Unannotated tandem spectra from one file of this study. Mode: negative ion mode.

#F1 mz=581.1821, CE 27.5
m/e       I
-------------------
78.959    1.00
80.965    0.13
96.960    0.26
99.926    0.15
100.934   0.20
115.921   0.33
116.929   0.33
152.996   0.29
164.905   0.10
171.007   0.10
178.884   0.12
179.892   0.31
180.900   0.31
181.908   0.14
196.895   0.36
205.907   0.12
235.919   0.10
236.926   0.30
490.143   0.09
533.163   0.08
545.162   0.11
581.182   0.91

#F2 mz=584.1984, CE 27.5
m/e       I
-------------------
61.988    1.00

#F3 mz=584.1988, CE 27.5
m/e       I
-------------------
61.988    1.00

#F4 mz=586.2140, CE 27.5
m/e       I
-------------------
61.988    1.00

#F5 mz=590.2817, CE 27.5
m/e       I
-------------------
61.988    1.00

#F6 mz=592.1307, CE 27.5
m/e       I
-------------------
61.988    1.00

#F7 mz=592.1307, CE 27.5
m/e       I
-------------------
61.988    1.00

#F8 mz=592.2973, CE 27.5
m/e       I
-------------------
61.988    1.00

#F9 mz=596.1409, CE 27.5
m/e       I
-------------------
275.035   0.07
276.043   0.05
289.051   0.13
290.058   0.12
291.066   0.04
304.038   0.12
304.074   0.06
305.045   0.06
319.061   0.28
320.067   0.04
334.084   0.04
364.058   0.07
366.074   0.04
379.082   1.00
380.085   0.05

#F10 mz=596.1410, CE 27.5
m/e       I
-------------------
69.086    0.05
275.035   0.06
289.051   0.09
290.058   0.10
291.066   0.04
304.038   0.08
304.074   0.05
305.046   0.05
319.061   0.21
364.061   0.05
379.082   1.00
380.085   0.06

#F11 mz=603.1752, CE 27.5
m/e       I
-------------------
59.014    0.14
71.014    0.05
99.926    0.14
100.934   0.13
115.921   0.15
116.929   1.00
543.281   0.07
559.187   0.07
561.290   0.05
603.175   0.26

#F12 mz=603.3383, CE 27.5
m/e       I
-------------------
60.993    0.05
88.988    0.29
89.024    1.00

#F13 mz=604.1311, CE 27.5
m/e       I
-------------------
61.988    1.00

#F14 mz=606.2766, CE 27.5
m/e       I
-------------------
61.988    1.00

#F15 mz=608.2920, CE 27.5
m/e       I
-------------------
61.988    1.00

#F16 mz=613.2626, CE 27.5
m/e       I
-------------------
61.988    0.46
71.014    0.36
78.959    0.82
82.954    0.70
84.951    0.29
85.004    0.29
101.024   0.35
152.996   0.72
171.103   0.33
199.099   0.59
207.103   1.00
209.118   0.83
225.114   0.48
241.012   0.47
253.093   0.48

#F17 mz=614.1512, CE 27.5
m/e       I
-------------------
54.058    0.09
65.070    0.07
93.110    0.07
117.872   0.08
232.053   0.12
278.058   0.14
279.066   0.16
293.081   0.11
294.091   0.17
296.135   0.08
307.060   0.09
308.105   0.25
309.115   0.15
321.076   0.12
335.093   0.22
337.108   0.93
342.698   0.09
356.190   0.09
365.103   1.00
400.462   0.10
409.093   0.93
497.896   0.12

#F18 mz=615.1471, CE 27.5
m/e       I
-------------------
59.014    1.00
103.005   0.10
103.015   0.76

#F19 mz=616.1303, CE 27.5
m/e       I
-------------------
61.988    1.00

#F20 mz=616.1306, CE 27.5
m/e       I
-------------------
61.988    1.00

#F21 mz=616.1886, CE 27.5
m/e       I
-------------------
61.988    1.00

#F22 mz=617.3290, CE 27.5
m/e       I
-------------------
59.014    1.00
103.015   0.71

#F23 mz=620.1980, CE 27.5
m/e       I
-------------------
61.988    1.00

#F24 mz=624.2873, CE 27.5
m/e       I
-------------------
61.988    1.00

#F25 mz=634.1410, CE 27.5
m/e       I
-------------------
61.988    1.00

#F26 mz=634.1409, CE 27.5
m/e       I
-------------------
59.014    0.05
61.988    1.00

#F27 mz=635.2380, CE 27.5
m/e       I
-------------------
96.960    1.00
287.096   0.18

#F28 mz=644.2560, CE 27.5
m/e       I
-------------------
61.988    1.00

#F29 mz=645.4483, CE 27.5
m/e       I
-------------------
61.988    1.00

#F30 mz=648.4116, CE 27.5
m/e       I
-------------------
61.988    1.00

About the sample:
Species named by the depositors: Rostellularia procumbens
Mass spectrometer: Q Exactive
Dataset: Reference metabolome of Rostellularia procumbens, several tissues, redundant spectra removed
